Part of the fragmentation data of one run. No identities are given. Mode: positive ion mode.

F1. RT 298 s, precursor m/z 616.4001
89.059 : 64
133.085 : 100
177.110 : 56
227.133 : 37
245.936 : 75
252.931 : 40
267.937 : 46
269.934 : 36
271.929 : 34
289.940 : 36
290.927 : 52
329.957 : 44
331.951 : 67
333.950 : 41
393.967 : 34
413.971 : 50
455.995 : 43
477.983 : 42
540.006 : 89
558.015 : 35
613.348 : 35
614.366 : 38

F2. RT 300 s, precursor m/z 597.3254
87.044 : 2
89.060 : 3
95.082 : 2
124.080 : 2
133.086 : 4
146.093 : 2
151.082 : 2
171.105 : 2
171.137 : 1
173.116 : 2
177.113 : 2
211.092 : 4
212.138 : 2
397.178 : 2
409.219 : 15
410.220 : 3
437.211 : 6
438.219 : 2
593.880 : 2
594.352 : 3
595.348 : 11
597.326 : 100

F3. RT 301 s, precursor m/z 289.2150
119.083 : 12
121.098 : 9
131.083 : 10
133.098 : 13
147.081 : 22
148.080 : 8
149.138 : 8
163.110 : 10
171.077 : 8
176.123 : 14
177.139 : 9
185.084 : 8
205.110 : 16
215.138 : 28
227.217 : 9
229.152 : 12
230.167 : 8
243.203 : 10
244.129 : 9
259.126 : 10
260.116 : 10
289.217 : 100

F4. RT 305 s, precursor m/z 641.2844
89.060 : 15
125.095 : 7
133.085 : 16
177.110 : 9
202.119 : 7
209.048 : 7
221.143 : 6
227.059 : 28
227.126 : 19
245.068 : 21
263.082 : 14
299.122 : 9
335.222 : 10
415.165 : 7
453.185 : 27
454.183 : 13
471.186 : 12
624.353 : 7
638.359 : 9
639.337 : 32
639.384 : 17
641.284 : 100

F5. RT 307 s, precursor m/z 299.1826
81.069 : 5
93.070 : 5
112.084 : 5
121.102 : 11
125.077 : 5
125.095 : 4
128.114 : 6
134.970 : 4
163.148 : 4
179.104 : 6
180.111 : 6
193.100 : 5
248.091 : 5
255.118 : 4
257.153 : 6
261.218 : 5
262.212 : 5
263.205 : 7
281.113 : 4
281.213 : 10
297.250 : 5
299.181 : 100

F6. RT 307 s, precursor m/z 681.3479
87.063 : 16
89.058 : 16
117.089 : 14
123.043 : 13
133.081 : 21
147.100 : 13
173.116 : 15
177.113 : 16
184.071 : 19
188.104 : 31
219.150 : 12
227.067 : 12
271.146 : 14
296.137 : 13
437.245 : 14
677.430 : 16
678.386 : 19
678.443 : 23
679.324 : 34
679.395 : 33
679.456 : 94
681.345 : 100

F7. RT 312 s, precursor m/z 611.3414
89.059 : 38
99.080 : 36
102.065 : 18
115.078 : 17
133.087 : 36
143.108 : 13
173.115 : 13
178.111 : 12
191.129 : 18
204.150 : 14
227.055 : 21
227.121 : 20
277.157 : 13
322.173 : 15
341.214 : 12
427.249 : 14
437.216 : 13
465.266 : 23
593.366 : 13
599.312 : 14
609.314 : 45
611.337 : 100

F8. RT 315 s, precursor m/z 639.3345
89.059 : 15
97.067 : 7
99.079 : 7
125.094 : 11
133.084 : 42
137.060 : 10
177.110 : 12
184.070 : 7
195.113 : 6
221.141 : 9
227.128 : 12
346.216 : 7
365.153 : 7
451.232 : 7
471.260 : 9
537.339 : 7
619.385 : 8
636.396 : 8
636.423 : 13
636.861 : 7
637.362 : 28
639.336 : 100

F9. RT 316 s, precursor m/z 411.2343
99.045 : 10
109.107 : 8
146.067 : 8
163.046 : 11
184.073 : 14
201.151 : 11
209.047 : 9
211.089 : 11
211.132 : 13
251.173 : 14
316.681 : 9
325.067 : 11
334.214 : 9
335.276 : 9
368.224 : 11
388.217 : 11
392.320 : 9
405.167 : 11
409.215 : 21
409.249 : 23
409.310 : 22
411.237 : 100

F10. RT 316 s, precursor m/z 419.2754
83.028 : 4
111.073 : 3
123.077 : 3
147.110 : 7
159.088 : 4
163.118 : 3
167.112 : 3
177.105 : 3
179.079 : 4
197.076 : 3
233.155 : 3
242.122 : 3
243.125 : 4
254.182 : 3
269.051 : 3
274.126 : 6
293.939 : 3
336.180 : 3
352.172 : 3
360.179 : 6
417.258 : 13
419.276 : 100

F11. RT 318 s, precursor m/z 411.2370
77.036 : 6
99.081 : 6
108.984 : 9
131.079 : 6
139.110 : 6
141.068 : 8
153.089 : 8
155.096 : 8
165.055 : 7
174.118 : 6
209.107 : 7
223.077 : 6
223.127 : 9
245.075 : 8
277.150 : 7
308.114 : 6
364.142 : 6
377.271 : 8
388.701 : 6
392.326 : 13
409.289 : 11
411.239 : 100

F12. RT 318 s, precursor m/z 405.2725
80.023 : 5
104.065 : 5
107.086 : 4
109.064 : 4
121.068 : 5
123.120 : 6
165.087 : 6
172.103 : 5
175.106 : 8
211.060 : 5
245.133 : 5
257.151 : 5
263.159 : 6
302.681 : 5
350.175 : 5
363.232 : 5
372.342 : 7
396.212 : 7
398.229 : 5
402.803 : 5
403.283 : 37
405.271 : 100

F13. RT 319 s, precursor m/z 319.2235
97.060 : 4
111.117 : 5
151.077 : 4
195.094 : 6
197.132 : 9
215.143 : 7
219.175 : 4
225.067 : 5
238.113 : 4
253.195 : 7
263.076 : 4
263.233 : 8
271.202 : 7
275.173 : 4
281.241 : 6
299.195 : 5
300.291 : 9
301.168 : 6
302.212 : 5
317.174 : 11
317.212 : 46
319.223 : 100

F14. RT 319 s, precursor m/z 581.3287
89.058 : 5
102.066 : 4
133.089 : 14
153.098 : 8
168.107 : 5
177.112 : 8
183.071 : 4
213.145 : 4
293.214 : 4
337.228 : 4
387.257 : 4
389.230 : 4
393.227 : 9
408.207 : 5
409.210 : 5
421.212 : 6
437.248 : 4
504.550 : 4
543.343 : 4
578.336 : 9
579.348 : 32
581.328 : 100

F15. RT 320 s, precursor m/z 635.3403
115.077 : 5
133.088 : 6
171.099 : 5
177.105 : 9
221.139 : 5
249.109 : 9
283.165 : 3
317.204 : 12
318.213 : 4
319.223 : 19
321.174 : 4
367.226 : 4
409.229 : 8
429.264 : 4
475.221 : 4
493.271 : 4
581.357 : 3
624.363 : 4
632.361 : 5
633.356 : 17
633.425 : 9
635.344 : 100

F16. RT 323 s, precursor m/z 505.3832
89.060 : 4
95.084 : 6
133.096 : 3
147.114 : 3
163.149 : 3
175.134 : 5
190.123 : 4
225.094 : 25
235.163 : 3
317.172 : 4
341.212 : 4
350.315 : 82
351.318 : 15
387.247 : 3
434.204 : 4
453.333 : 6
471.293 : 4
502.294 : 5
502.318 : 7
503.297 : 20
503.338 : 16
505.388 : 100

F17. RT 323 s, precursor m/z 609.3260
89.057 : 14
97.061 : 6
115.076 : 8
125.096 : 9
147.100 : 6
228.133 : 7
231.139 : 8
253.122 : 7
261.174 : 7
265.160 : 7
327.213 : 6
357.152 : 8
421.218 : 12
427.356 : 11
437.199 : 12
454.288 : 6
606.332 : 7
606.392 : 12
606.715 : 6
607.310 : 7
607.356 : 13
609.327 : 100

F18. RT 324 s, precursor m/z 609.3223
80.054 : 3
87.056 : 3
89.059 : 8
133.083 : 11
146.101 : 3
153.089 : 3
174.070 : 4
193.118 : 5
217.122 : 3
227.130 : 3
264.195 : 3
283.154 : 3
335.188 : 4
421.222 : 11
437.224 : 3
593.358 : 3
600.015 : 4
606.298 : 3
606.352 : 3
606.404 : 3
607.334 : 8
609.326 : 100

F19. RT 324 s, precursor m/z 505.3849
119.083 : 4
127.110 : 3
133.088 : 4
139.115 : 3
159.120 : 4
225.075 : 7
225.099 : 22
309.202 : 4
314.235 : 5
347.171 : 3
350.318 : 100
351.316 : 14
351.345 : 5
352.320 : 4
353.325 : 4
453.346 : 4
485.296 : 3
489.313 : 4
502.321 : 7
503.300 : 13
503.336 : 18
505.387 : 76

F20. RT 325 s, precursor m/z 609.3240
80.054 : 3
87.044 : 3
89.058 : 2
129.091 : 2
133.085 : 3
147.101 : 3
177.108 : 4
195.098 : 2
279.160 : 2
324.178 : 2
327.195 : 2
353.197 : 2
421.219 : 3
433.262 : 2
437.216 : 6
441.291 : 2
575.369 : 2
606.370 : 2
606.410 : 4
607.341 : 11
607.387 : 9
609.326 : 100

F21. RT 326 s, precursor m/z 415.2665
99.048 : 3
123.084 : 2
137.084 : 3
143.083 : 2
205.118 : 2
274.181 : 3
277.179 : 2
281.142 : 2
317.248 : 2
331.254 : 2
364.217 : 3
367.191 : 3
374.245 : 3
387.216 : 2
392.751 : 3
397.822 : 4
400.242 : 3
401.260 : 3
413.231 : 4
413.258 : 4
413.296 : 7
415.268 : 100

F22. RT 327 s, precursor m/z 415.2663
89.079 : 4
95.070 : 3
124.123 : 5
125.094 : 6
126.065 : 3
133.066 : 6
135.112 : 3
137.091 : 4
155.096 : 3
169.006 : 4
195.139 : 3
211.129 : 3
217.126 : 3
221.087 : 4
229.071 : 4
282.272 : 4
325.271 : 5
327.154 : 4
377.115 : 3
413.235 : 6
413.287 : 10
415.265 : 100

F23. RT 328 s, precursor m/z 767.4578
89.059 : 10
97.063 : 8
109.072 : 8
169.078 : 8
177.110 : 7
190.167 : 6
211.098 : 8
213.123 : 8
227.131 : 12
240.156 : 6
261.186 : 7
353.222 : 12
429.269 : 7
435.241 : 6
511.339 : 7
579.350 : 15
763.448 : 12
765.360 : 10
765.416 : 16
765.453 : 20
765.497 : 6
767.456 : 100

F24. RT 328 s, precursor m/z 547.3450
109.102 : 3
115.088 : 2
133.060 : 3
135.073 : 3
143.104 : 3
143.993 : 2
177.112 : 3
191.102 : 3
193.122 : 2
209.119 : 3
220.118 : 2
253.189 : 2
277.094 : 3
324.169 : 2
367.254 : 3
429.259 : 2
431.277 : 4
515.364 : 2
544.333 : 5
544.399 : 2
545.345 : 24
547.349 : 100

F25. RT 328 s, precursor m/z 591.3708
87.048 : 3
93.066 : 4
97.101 : 5
146.094 : 4
163.027 : 3
167.111 : 3
177.111 : 7
181.090 : 3
219.177 : 3
227.134 : 8
277.180 : 3
298.167 : 4
315.197 : 4
399.234 : 5
401.226 : 3
588.291 : 5
588.353 : 6
588.390 : 5
589.331 : 13
589.371 : 10
589.407 : 13
591.372 : 100

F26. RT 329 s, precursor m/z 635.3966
85.024 : 5
85.065 : 4
131.084 : 6
133.085 : 4
166.096 : 4
167.104 : 5
211.090 : 4
227.129 : 6
313.265 : 4
326.190 : 4
343.187 : 4
397.220 : 4
402.237 : 4
437.211 : 4
447.229 : 4
463.244 : 4
519.295 : 4
632.422 : 7
633.319 : 7
633.365 : 8
633.422 : 11
635.400 : 100

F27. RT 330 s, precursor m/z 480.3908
107.084 : 4
113.067 : 6
129.091 : 5
133.085 : 5
177.120 : 5
194.122 : 5
199.171 : 30
200.095 : 17
215.152 : 4
240.263 : 5
281.294 : 14
291.157 : 4
297.192 : 4
350.315 : 52
351.116 : 9
351.316 : 24
369.142 : 8
437.354 : 5
461.287 : 4
463.309 : 4
478.408 : 16
480.394 : 100

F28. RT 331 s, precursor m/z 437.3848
111.053 : 4
155.083 : 3
157.098 : 25
161.065 : 3
199.172 : 7
247.069 : 4
255.061 : 3
305.147 : 3
325.314 : 4
351.237 : 3
375.251 : 4
388.971 : 4
411.169 : 4
419.163 : 3
419.277 : 3
421.290 : 3
435.241 : 9
435.271 : 13
435.316 : 11
435.371 : 29
435.420 : 4
437.380 : 100

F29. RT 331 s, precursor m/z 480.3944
89.065 : 4
135.134 : 4
184.074 : 5
199.171 : 6
200.101 : 15
201.066 : 4
240.267 : 7
282.265 : 5
282.311 : 4
324.347 : 5
325.173 : 5
337.279 : 9
343.173 : 5
350.316 : 38
351.316 : 15
368.318 : 5
420.185 : 4
471.194 : 4
477.325 : 8
478.289 : 5
478.413 : 25
480.391 : 100

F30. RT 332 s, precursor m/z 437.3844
93.067 : 1
109.062 : 2
133.103 : 2
139.088 : 2
155.078 : 1
157.097 : 19
199.169 : 2
200.138 : 3
249.171 : 1
251.164 : 1
279.127 : 1
298.135 : 2
325.328 : 1
342.174 : 1
363.690 : 1
435.071 : 1
435.206 : 2
435.242 : 1
435.321 : 9
435.370 : 22
435.714 : 2
437.387 : 100

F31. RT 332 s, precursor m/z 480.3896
89.060 : 4
125.095 : 7
183.094 : 5
200.103 : 11
211.115 : 4
240.267 : 8
241.271 : 4
276.243 : 4
281.290 : 9
282.285 : 7
285.183 : 5
350.317 : 47
351.319 : 17
352.322 : 4
369.137 : 4
441.345 : 5
442.305 : 5
446.253 : 4
477.282 : 6
478.288 : 7
478.414 : 19
480.390 : 100

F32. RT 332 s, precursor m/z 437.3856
98.985 : 2
139.085 : 3
145.018 : 2
155.084 : 3
157.097 : 32
158.100 : 6
163.134 : 2
242.195 : 2
244.040 : 2
247.122 : 2
282.278 : 3
325.325 : 3
328.685 : 2
392.161 : 2
394.205 : 2
416.279 : 2
421.217 : 2
435.268 : 6
435.322 : 22
435.372 : 17
435.775 : 2
437.384 : 100

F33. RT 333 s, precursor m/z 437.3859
97.099 : 2
133.102 : 3
139.087 : 4
155.083 : 7
157.095 : 42
200.138 : 3
281.293 : 3
282.277 : 3
298.135 : 2
299.138 : 2
319.186 : 2
325.329 : 2
379.262 : 2
393.363 : 2
394.345 : 3
428.798 : 2
434.336 : 2
434.387 : 3
435.279 : 4
435.317 : 24
435.370 : 19
437.386 : 100

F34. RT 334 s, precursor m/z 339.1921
83.046 : 7
125.060 : 9
143.094 : 7
151.136 : 7
156.074 : 7
158.097 : 6
163.115 : 7
165.126 : 6
187.142 : 6
195.121 : 9
205.125 : 6
235.168 : 10
256.148 : 9
282.281 : 8
285.196 : 7
304.231 : 6
305.155 : 7
322.071 : 8
331.149 : 7
337.104 : 12
337.306 : 11
339.195 : 100

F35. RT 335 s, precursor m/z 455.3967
99.078 : 10
123.033 : 7
127.111 : 6
156.108 : 8
157.094 : 8
158.107 : 7
161.093 : 5
174.116 : 6
200.137 : 8
207.053 : 6
282.278 : 37
283.275 : 7
326.304 : 7
376.682 : 7
394.356 : 7
430.201 : 7
436.275 : 6
437.294 : 6
439.240 : 6
453.340 : 17
453.374 : 7
455.399 : 100

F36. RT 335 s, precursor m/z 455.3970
119.086 : 8
123.052 : 9
132.103 : 10
139.082 : 10
149.135 : 8
157.099 : 27
174.121 : 21
181.160 : 9
185.093 : 8
192.146 : 8
193.120 : 10
199.125 : 8
227.165 : 8
279.250 : 8
282.281 : 54
283.288 : 24
409.319 : 9
437.385 : 10
452.365 : 8
453.243 : 21
453.326 : 9
455.396 : 100

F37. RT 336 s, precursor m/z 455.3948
113.067 : 10
125.099 : 8
128.078 : 8
157.096 : 32
160.085 : 9
172.081 : 10
174.126 : 22
181.048 : 8
193.159 : 12
207.091 : 9
228.106 : 8
282.220 : 8
282.278 : 67
283.279 : 18
328.206 : 9
419.177 : 8
438.375 : 13
439.268 : 15
453.184 : 8
453.307 : 11
453.379 : 18
455.395 : 100

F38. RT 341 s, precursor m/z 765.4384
89.059 : 28
143.108 : 10
151.084 : 10
177.112 : 17
245.136 : 11
279.120 : 10
282.280 : 11
283.076 : 10
325.707 : 10
357.185 : 10
359.166 : 10
367.225 : 12
422.256 : 12
425.678 : 10
521.226 : 13
535.851 : 11
592.836 : 11
678.435 : 15
761.440 : 11
763.413 : 19
763.475 : 25
765.437 : 100

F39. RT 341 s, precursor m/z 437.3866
83.087 : 2
88.035 : 1
93.074 : 1
109.099 : 1
114.053 : 3
139.087 : 3
154.071 : 1
157.058 : 1
157.095 : 16
199.158 : 1
200.140 : 1
231.170 : 1
308.098 : 1
325.326 : 10
326.325 : 3
401.181 : 1
430.728 : 1
435.240 : 1
435.275 : 2
435.327 : 1
435.373 : 6
437.384 : 100

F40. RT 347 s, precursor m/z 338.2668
125.100 : 10
130.095 : 12
149.116 : 12
153.087 : 10
156.082 : 16
164.079 : 12
166.130 : 15
181.161 : 17
199.063 : 13
225.088 : 10
247.163 : 10
283.142 : 10
294.163 : 14
297.110 : 11
298.272 : 11
315.675 : 11
319.207 : 11
320.284 : 17
321.286 : 25
325.062 : 13
336.270 : 10
338.262 : 100

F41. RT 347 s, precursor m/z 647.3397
133.087 : 20
143.104 : 12
173.116 : 15
177.104 : 11
187.112 : 11
189.043 : 10
189.119 : 10
200.100 : 10
324.233 : 12
353.170 : 12
363.206 : 10
367.227 : 11
423.233 : 10
470.341 : 14
612.380 : 13
627.388 : 15
635.407 : 13
643.902 : 10
644.394 : 29
645.365 : 28
645.405 : 50
647.339 : 100

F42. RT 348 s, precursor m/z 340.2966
87.059 : 5
97.098 : 4
113.070 : 40
119.087 : 6
130.095 : 48
137.131 : 4
177.160 : 6
254.246 : 6
273.106 : 5
275.181 : 4
279.228 : 4
282.236 : 6
282.277 : 100
284.180 : 4
299.176 : 4
300.090 : 7
317.092 : 5
321.237 : 7
326.302 : 14
338.273 : 17
338.341 : 5
340.299 : 60

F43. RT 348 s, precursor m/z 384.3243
131.082 : 18
156.067 : 9
164.115 : 8
195.069 : 10
195.137 : 9
243.162 : 11
269.241 : 10
282.278 : 100
283.281 : 24
296.304 : 10
326.270 : 9
341.222 : 18
343.219 : 15
346.253 : 10
347.176 : 9
347.248 : 9
349.243 : 8
367.334 : 41
375.710 : 9
382.261 : 17
382.705 : 9
384.320 : 33

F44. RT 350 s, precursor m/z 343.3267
282.278 : 100
283.284 : 15
326.305 : 22
327.311 : 4
343.331 : 86

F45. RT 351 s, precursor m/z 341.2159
88.075 : 5
91.055 : 4
230.107 : 3
282.279 : 100
283.288 : 11
326.307 : 17
339.247 : 5
339.302 : 26
339.336 : 3
341.215 : 8

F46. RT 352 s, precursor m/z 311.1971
77.005 : 8
99.077 : 14
125.093 : 10
127.109 : 9
131.086 : 9
136.077 : 7
136.116 : 9
149.104 : 9
158.041 : 10
179.141 : 8
193.159 : 8
237.226 : 10
239.099 : 8
243.132 : 11
253.179 : 10
262.984 : 9
291.227 : 9
294.203 : 11
296.288 : 8
309.163 : 12
309.225 : 8
311.197 : 100

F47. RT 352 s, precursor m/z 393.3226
120.026 : 3
121.097 : 3
132.085 : 2
135.077 : 5
137.132 : 3
145.103 : 4
147.100 : 3
199.108 : 3
209.103 : 4
221.142 : 3
233.069 : 2
253.126 : 3
282.273 : 3
295.244 : 3
299.091 : 2
349.300 : 4
361.269 : 3
377.337 : 3
379.250 : 3
391.294 : 3
391.339 : 5
393.324 : 100

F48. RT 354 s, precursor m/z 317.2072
81.067 : 10
97.108 : 13
106.085 : 8
108.988 : 9
109.107 : 8
121.103 : 8
147.113 : 9
161.131 : 6
173.119 : 7
176.079 : 10
194.123 : 10
204.132 : 7
217.160 : 6
229.120 : 7
254.252 : 11
255.246 : 9
272.134 : 8
273.222 : 11
284.204 : 7
297.297 : 10
313.098 : 7
317.211 : 100

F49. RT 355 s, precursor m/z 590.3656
89.054 : 4
97.105 : 5
109.099 : 12
125.097 : 4
133.084 : 5
171.101 : 4
177.123 : 5
210.115 : 4
221.147 : 4
231.129 : 4
232.129 : 4
307.266 : 29
317.208 : 5
410.127 : 4
418.278 : 4
570.361 : 4
570.859 : 6
587.349 : 19
587.405 : 7
588.351 : 9
588.390 : 10
590.367 : 100

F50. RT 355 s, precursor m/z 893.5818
189.109 : 1
307.263 : 1
308.267 : 1
325.321 : 2
326.331 : 1
378.343 : 1
779.477 : 1
889.550 : 1
889.625 : 4
890.635 : 2
891.516 : 1
891.560 : 1
891.629 : 1
891.665 : 1
893.582 : 100

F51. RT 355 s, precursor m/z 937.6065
177.112 : 1
307.264 : 2
308.263 : 2
325.325 : 2
393.368 : 1
396.234 : 1
639.363 : 1
754.478 : 1
823.501 : 2
933.650 : 3
934.655 : 2
935.529 : 1
935.665 : 1
937.608 : 100

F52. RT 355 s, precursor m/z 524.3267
89.059 : 19
104.105 : 5
109.102 : 6
133.086 : 9
155.100 : 5
171.107 : 5
184.071 : 12
185.073 : 5
188.104 : 8
210.112 : 4
211.172 : 5
245.223 : 8
263.232 : 10
277.092 : 4
282.280 : 8
307.261 : 46
308.266 : 12
326.304 : 5
504.339 : 5
521.334 : 15
521.813 : 11
524.327 : 100

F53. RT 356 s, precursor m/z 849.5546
307.263 : 1
308.270 : 1
325.321 : 3
326.328 : 1
551.301 : 1
735.444 : 1
810.582 : 1
845.605 : 2
846.597 : 1
847.453 : 1
847.528 : 1
849.555 : 100

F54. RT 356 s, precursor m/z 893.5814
133.086 : 1
307.266 : 2
308.264 : 1
325.322 : 1
326.315 : 1
419.231 : 1
548.378 : 1
555.303 : 1
595.330 : 1
779.469 : 4
854.593 : 1
889.524 : 1
889.629 : 2
890.622 : 2
891.556 : 1
891.644 : 1
893.581 : 100

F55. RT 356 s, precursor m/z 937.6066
89.061 : 1
125.095 : 1
199.101 : 1
227.131 : 1
282.283 : 1
307.268 : 2
308.264 : 2
325.322 : 4
326.320 : 1
393.322 : 1
403.184 : 1
441.234 : 1
596.337 : 1
822.421 : 1
823.500 : 1
933.660 : 3
934.519 : 1
934.586 : 1
934.646 : 1
934.789 : 1
935.523 : 1
937.608 : 100

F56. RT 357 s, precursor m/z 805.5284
89.061 : 1
307.263 : 1
308.267 : 1
325.322 : 3
326.327 : 1
331.178 : 1
351.177 : 1
363.194 : 1
397.177 : 1
507.286 : 1
622.390 : 1
688.040 : 1
691.432 : 2
789.446 : 1
801.464 : 1
801.572 : 1
802.489 : 1
802.579 : 1
803.488 : 2
803.573 : 1
803.991 : 1
805.529 : 100

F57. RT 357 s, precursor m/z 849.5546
125.093 : 1
139.112 : 1
221.145 : 1
291.191 : 1
307.263 : 2
308.266 : 1
325.322 : 6
326.329 : 1
416.173 : 1
434.203 : 1
471.245 : 1
489.224 : 1
535.740 : 1
599.419 : 1
735.450 : 2
792.668 : 1
845.433 : 1
845.498 : 1
845.613 : 3
846.551 : 2
847.462 : 2
849.552 : 100

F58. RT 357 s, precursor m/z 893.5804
89.061 : 3
133.088 : 2
242.283 : 3
307.261 : 3
308.268 : 3
309.268 : 2
313.275 : 2
325.323 : 15
326.325 : 4
365.296 : 2
428.208 : 2
551.287 : 3
732.975 : 2
779.514 : 2
780.471 : 4
795.541 : 2
873.512 : 2
889.630 : 4
890.548 : 2
890.619 : 2
891.572 : 3
893.580 : 100

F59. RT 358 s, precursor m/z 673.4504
89.058 : 5
124.080 : 2
133.084 : 7
166.090 : 3
177.125 : 3
205.073 : 2
210.115 : 3
232.126 : 3
241.225 : 4
265.166 : 3
325.319 : 3
326.327 : 3
371.238 : 2
385.175 : 3
467.322 : 3
485.274 : 3
499.382 : 3
670.385 : 4
670.465 : 2
670.499 : 3
671.444 : 5
673.451 : 100

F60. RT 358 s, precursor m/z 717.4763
117.094 : 3
133.086 : 3
155.101 : 2
180.132 : 2
211.180 : 3
221.139 : 5
245.137 : 3
292.232 : 2
319.193 : 3
325.321 : 5
337.207 : 6
338.206 : 4
369.201 : 3
381.286 : 3
385.164 : 3
419.225 : 2
659.406 : 3
714.434 : 3
714.519 : 3
715.473 : 4
715.911 : 3
717.477 : 100
